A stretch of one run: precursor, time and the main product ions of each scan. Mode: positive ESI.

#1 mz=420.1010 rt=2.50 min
m/z (Th)|Abundance
81.0482|41
124.0729|62
141.0288|100
144.1175|52
150.0962|55
156.1414|56
157.0639|52
173.0194|73
180.1424|59
201.0623|41
204.0923|46
228.1141|88
234.0858|52
245.0816|41
247.1087|62
258.0631|56
281.1097|64
299.1504|41
303.0982|48
304.0793|77
307.0896|58
330.1715|52
361.1889|45
374.0780|47
374.1179|47
377.2762|78
402.1514|95
403.1215|61

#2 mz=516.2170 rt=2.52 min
m/z (Th)|Abundance
100.0807|51
133.0622|49
135.0567|56
136.0632|49
147.0747|67
152.0614|100
154.0920|49
183.0809|53
193.1142|67
204.0417|89
204.1372|51
216.0589|58
253.1801|71
273.1588|71
280.0563|65
284.0968|51
288.0409|51
295.0825|78
322.1510|69
328.0607|60
328.1491|55
351.1090|75
360.0994|60
399.1570|67
443.8047|65
456.1981|53
476.0967|55
486.2491|89

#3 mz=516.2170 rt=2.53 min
m/z (Th)|Abundance
100.0653|24
102.0564|29
115.9650|26
126.0639|36
130.0606|26
140.0656|20
140.0717|46
157.0955|28
166.0512|34
174.1563|27
191.0474|25
208.1028|19
331.0900|19
332.1397|25
343.0661|19
349.0963|21
357.1075|33
370.1071|64
379.0758|21
389.2006|29
401.2273|26
420.2088|34
435.1267|23
444.2137|25
463.1459|23
486.2348|100
499.2202|53
499.2477|98

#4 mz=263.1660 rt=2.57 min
m/z (Th)|Abundance
72.0442|22
72.0502|10
81.0720|5
96.0767|7
96.0826|8
98.0969|79
99.1038|4
114.0893|11
114.0956|13
115.0934|7
116.1064|26
117.1115|7
120.0776|6
130.0861|95
138.1266|10
142.0704|6
149.0788|5
156.1371|89
156.1475|40
159.1065|5
160.1104|5
162.1316|5
174.1505|100
175.1516|11
204.0979|5
206.1167|6
215.1257|4
247.1128|5

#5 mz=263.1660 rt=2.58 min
m/z (Th)|Abundance
72.0437|20
79.0597|4
81.0778|4
91.0600|3
94.0711|5
96.0793|24
98.0966|64
99.0969|5
112.1235|9
114.0900|20
116.1037|8
116.1112|5
121.0960|4
123.0828|4
130.0874|60
138.1263|6
147.0993|5
150.0880|3
156.1394|100
157.1392|8
157.1491|5
172.0494|3
174.1488|95
175.1513|4
180.0683|3
186.1031|4
222.1263|6
246.1540|3

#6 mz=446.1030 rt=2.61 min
m/z (Th)|Abundance
116.0775|9
119.0822|14
120.0799|31
130.0509|22
130.0978|9
136.0775|19
141.0904|10
146.0614|8
166.0865|18
202.1015|8
212.0311|7
217.0951|7
226.0518|11
226.1520|7
227.0553|11
264.0213|7
271.0750|100
272.0663|7
272.0821|19
281.0388|22
316.1105|10
337.0844|16
359.1235|11
401.1653|10
402.1819|8
403.1624|15
429.0894|20
430.1516|10

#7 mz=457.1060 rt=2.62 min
m/z (Th)|Abundance
116.0691|8
125.1126|8
128.0768|9
129.0958|11
142.0401|8
168.0662|12
170.1173|9
177.0930|11
194.0965|8
204.1407|21
219.0255|12
229.1592|11
230.1595|8
248.0656|10
251.0456|91
251.0591|100
251.1117|11
267.1531|16
298.9888|11
311.1724|15
320.8271|22
332.2742|8
357.2115|10
373.1847|12
378.2462|11
393.1256|8
414.2507|8
421.2299|10

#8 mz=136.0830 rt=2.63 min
m/z (Th)|Abundance
67.0531|4
77.0365|3
80.0520|3
91.0538|12
92.0318|8
93.0399|4
93.0562|9
94.0675|3
95.0746|8
96.0775|3
105.1306|3
106.0596|3
106.0641|12
107.0427|3
107.0717|6
108.0840|30
109.0880|8
118.0364|6
119.0255|3
119.0322|16
119.0404|14
119.0597|4
120.0260|3
120.0786|64
120.0855|44
121.0862|100
121.0939|96
122.0945|6

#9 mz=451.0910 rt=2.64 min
m/z (Th)|Abundance
110.0720|8
110.9735|11
110.9830|11
130.0568|16
147.0744|7
148.0503|8
161.0663|7
175.0927|7
186.9877|11
186.9979|8
188.0693|8
201.0478|11
207.9743|7
208.0475|9
231.0547|9
232.9031|8
235.1457|9
245.0333|100
245.0480|33
245.0996|8
246.0434|19
263.0135|11
263.0463|8
286.1050|8
299.1122|14
321.0919|7
391.2368|7
416.2271|11

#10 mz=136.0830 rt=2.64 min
m/z (Th)|Abundance
67.0511|4
77.0403|8
79.0575|20
80.0490|3
89.0372|3
91.0400|4
92.0227|3
92.0449|5
92.0534|3
93.0560|8
94.0672|3
96.0417|4
106.0562|3
106.0612|4
107.0492|3
107.0737|3
108.0527|3
108.0800|13
113.0561|3
117.8621|4
119.0313|6
119.0402|15
120.0769|22
120.0836|24
120.0879|10
121.0883|100
122.0896|6
122.0981|14

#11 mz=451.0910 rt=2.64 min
m/z (Th)|Abundance
100.1172|11
115.0054|21
147.0850|6
163.0884|5
168.9764|4
171.0529|4
186.9921|14
187.0008|5
193.0770|4
201.0421|9
213.0079|8
224.1334|4
245.0340|100
246.0394|9
246.1474|6
247.0268|4
247.0451|4
253.1408|4
277.0910|7
284.1436|4
286.1749|7
299.0484|4
347.0660|5
375.0482|6
375.0608|11
377.1518|4
391.1630|10
419.0932|10

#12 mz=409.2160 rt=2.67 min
m/z (Th)|Abundance
120.0824|49
123.0890|45
127.0778|44
136.0725|47
138.0681|34
142.1430|50
148.0371|40
148.0780|35
156.0771|88
158.9742|42
167.0815|49
178.0956|59
201.0863|36
210.1452|35
212.1783|40
220.1487|48
233.1206|47
240.0915|40
245.1520|43
251.1350|36
253.1237|89
257.0806|96
261.0710|60
265.1253|48
307.1928|48
330.1351|38
349.1053|58
391.2034|100

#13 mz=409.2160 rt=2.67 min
m/z (Th)|Abundance
89.0960|54
120.0773|66
125.0600|59
136.0761|89
136.9995|68
148.0624|80
154.0928|57
175.1133|68
191.1031|59
198.1021|75
205.0654|70
224.0885|79
231.1872|61
245.1668|68
259.1710|73
260.1557|57
263.1487|87
268.1273|70
280.1559|73
295.1519|100
296.1669|68
311.0466|55
317.1129|57
349.0184|64
350.1905|79
362.1694|64
365.2143|66
366.1584|86

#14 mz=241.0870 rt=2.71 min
m/z (Th)|Abundance
56.0519|3
84.0456|5
87.0520|3
94.0665|28
94.0738|6
95.0654|4
95.0745|16
102.0552|8
102.0651|4
111.9912|5
122.0601|3
123.0675|22
123.0952|4
124.0772|9
128.0661|3
131.0435|3
135.0981|5
139.0860|8
140.0712|100
141.0724|4
141.0824|8
150.0900|4
153.0681|4
158.9102|3
159.0202|4
164.1062|5
169.0993|5
177.1387|3

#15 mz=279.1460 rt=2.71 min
m/z (Th)|Abundance
72.0445|21
130.0879|18
146.0645|11
146.0760|4
147.0631|3
147.0768|2
173.0523|6
201.0477|100
202.0432|2
202.0516|9
262.1217|2

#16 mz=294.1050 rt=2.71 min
m/z (Th)|Abundance
84.0450|9
86.0983|9
87.0313|9
92.0630|6
103.0477|7
119.0172|6
119.0415|10
120.0820|100
120.0906|31
121.0862|14
122.0934|6
131.0490|9
132.0810|31
136.0762|14
144.0796|7
150.0791|17
163.0995|14
174.0969|15
176.1034|9
191.1134|14
193.1130|9
195.0659|12
206.1264|7
213.1364|8
224.0852|7
232.1072|10
250.1965|7
276.1664|16

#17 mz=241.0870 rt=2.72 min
m/z (Th)|Abundance
74.0289|3
94.0629|15
94.0689|21
95.0734|5
95.0835|4
96.0805|5
102.0522|8
102.0586|12
106.0661|4
114.0540|4
114.0879|4
122.0981|8
123.0671|11
123.1282|4
124.0752|5
125.0474|5
126.0911|3
133.0575|4
140.0720|100
141.0677|6
146.0982|5
149.0295|6
172.0998|4
177.1438|7
182.1162|5
191.1023|8
195.1160|5
208.1297|4

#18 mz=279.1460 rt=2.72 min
m/z (Th)|Abundance
72.0448|10
72.0516|2
130.0859|14
146.0626|6
171.0367|3
173.0537|3
176.1103|3
201.0474|100
202.0475|7
202.0596|5
233.1330|2
234.1376|2

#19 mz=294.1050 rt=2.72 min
m/z (Th)|Abundance
84.0441|9
87.0390|12
91.0543|18
97.0719|9
103.0537|21
105.0703|13
117.0708|9
119.0529|8
120.0800|100
120.0885|42
123.0420|7
130.0608|9
136.0773|46
136.0872|11
150.0842|23
162.0948|22
162.1015|17
164.0919|21
164.1113|8
176.1118|8
193.1109|18
202.0972|12
220.1037|8
235.1054|7
241.0204|11
249.1737|7
258.1596|12
277.1514|13

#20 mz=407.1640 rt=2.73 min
m/z (Th)|Abundance
87.0614|22
122.0449|24
129.0982|37
130.0544|25
136.0738|33
157.0533|36
160.0851|26
183.0172|52
183.0737|37
184.0753|27
194.1259|24
208.0765|55
222.1242|43
222.1534|23
236.1484|42
238.1091|30
250.1259|38
253.1551|24
256.1208|50
259.1168|22
263.1332|100
292.1500|23
293.1974|26
319.1312|25
328.0514|27
360.1533|24
364.2005|27
365.0996|56

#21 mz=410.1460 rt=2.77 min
m/z (Th)|Abundance
105.0743|36
116.0787|67
120.0834|76
129.0798|36
144.1125|51
145.1022|36
160.0816|37
161.0813|54
166.0850|46
175.1541|51
179.0838|71
184.0631|37
195.9991|47
201.1200|43
217.1747|51
232.1349|36
234.0815|83
238.1298|39
246.1250|40
251.1556|53
292.1499|57
294.2029|100
315.0601|36
332.0660|58
350.1852|39
351.2160|73
392.2767|36
393.1592|78

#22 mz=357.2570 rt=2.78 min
m/z (Th)|Abundance
70.0710|33
83.0844|14
86.0978|13
98.0948|23
100.0788|18
100.1133|97
100.1202|25
114.0908|100
115.0980|16
117.1375|16
120.0786|17
131.1207|21
161.0603|15
176.1255|13
181.0914|13
209.1660|43
209.1780|25
212.0929|13
213.1983|82
224.1282|20
227.1737|25
230.2275|45
235.1055|14
235.1174|21
264.0876|15
322.2454|16
340.2650|46
340.2870|16

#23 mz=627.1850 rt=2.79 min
m/z (Th)|Abundance
100.0815|27
107.0623|8
122.9731|12
277.1259|9
277.9234|6
286.1519|9
301.0797|67
302.0884|61
319.0881|12
338.4183|8
370.1760|7
417.1667|12
433.1516|6
449.1800|8
451.1996|8
454.1707|7
463.1304|15
465.1325|6
481.1362|12
481.1516|6
509.2284|12
512.5093|6
525.2172|9
551.2643|9
609.1927|13
610.2232|15
610.2746|8
627.1917|100

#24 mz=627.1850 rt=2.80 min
m/z (Th)|Abundance
71.0548|51
120.0635|28
145.0943|28
147.0577|27
151.1153|34
243.1310|37
245.9786|32
251.9962|35
301.0709|85
301.0828|79
372.0582|72
409.1416|30
411.0151|45
414.0327|34
427.6683|60
461.0633|28
473.2413|37
481.1349|81
481.1571|100
488.1463|33
498.1351|29
502.1523|35
521.1861|43
522.0486|36
567.2077|36
609.1891|68
610.3494|35
627.1778|89

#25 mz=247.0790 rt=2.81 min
m/z (Th)|Abundance
128.0588|15
129.0715|100
130.0670|12
132.0813|19
138.1339|7
141.0591|8
143.0675|7
144.0767|15
155.0795|8
156.0812|44
157.0809|13
157.0901|17
158.0936|10
160.0795|9
162.0911|10
165.0187|8
165.0707|8
167.0869|11
168.1497|10
170.0583|9
174.0948|13
187.1000|8
188.0833|8
201.1440|13
202.0908|8
205.0838|10
212.0821|14
231.1117|9

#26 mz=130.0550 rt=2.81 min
m/z (Th)|Abundance
77.0391|95
78.0336|25
78.0406|15
88.9822|17
93.9735|18
101.0388|20
102.0488|19
103.0505|49
103.0575|70
103.0635|100
115.0537|18
128.0467|15

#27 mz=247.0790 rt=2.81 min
m/z (Th)|Abundance
117.0583|16
118.0570|10
118.0709|9
129.0691|52
129.0769|11
130.0659|32
132.0782|10
132.0898|25
136.0768|8
136.1195|10
142.0712|15
143.0695|9
146.0642|19
147.0054|10
150.1306|8
156.0805|100
157.0819|9
157.0911|23
158.0990|16
159.1029|13
166.0877|20
170.0697|12
186.0912|10
186.1100|21
202.0869|8
213.0434|11
219.1394|9
229.1410|9

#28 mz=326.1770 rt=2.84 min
m/z (Th)|Abundance
70.0664|70
70.0721|12
86.0986|30
98.0615|7
116.0704|38
117.0741|7
117.9829|7
123.0845|6
123.0989|15
136.1156|13
145.0624|7
145.1365|7
154.0916|10
162.0714|8
166.0168|7
183.1490|15
183.1575|8
191.1083|7
194.1600|7
208.1055|11
213.1252|100
221.0254|8
222.8907|8
225.0910|7
245.1804|9
263.1261|7
274.1602|8
281.1260|9

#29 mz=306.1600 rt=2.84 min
m/z (Th)|Abundance
71.0517|9
81.0498|8
98.0980|22
99.0445|100
100.0485|11
117.0781|26
129.0392|10
130.0289|9
133.1006|12
157.0802|24
157.0909|68
162.0952|12
175.0542|13
176.0762|18
186.0557|9
189.1566|11
214.0931|9
227.0773|9
229.1005|12
229.1366|14
231.1167|11
232.1410|11
243.1416|8
244.1046|10
253.1116|9
288.1594|18
289.1267|15
306.1591|10

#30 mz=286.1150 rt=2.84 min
m/z (Th)|Abundance
70.0655|7
81.0681|7
95.0511|13
114.0902|8
119.0539|25
122.0971|100
123.0397|20
123.0512|14
123.0778|7
124.0855|6
125.1027|6
135.0912|12
137.0958|8
141.0546|6
141.0717|7
149.0658|7
160.9894|34
162.0049|9
183.0617|12
186.1072|7
200.0896|7
210.1522|7
227.0741|7
227.1202|7
244.0761|6
246.1800|9
268.1193|8
268.1732|8

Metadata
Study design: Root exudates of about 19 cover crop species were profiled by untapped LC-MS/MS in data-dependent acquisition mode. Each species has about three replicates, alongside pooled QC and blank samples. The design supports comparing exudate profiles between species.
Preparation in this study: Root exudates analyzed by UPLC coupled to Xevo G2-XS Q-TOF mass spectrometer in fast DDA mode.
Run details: run type: pooled QC
Data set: CoverCrop RootExudates LCMS/MS DDA
Tags: cover crops
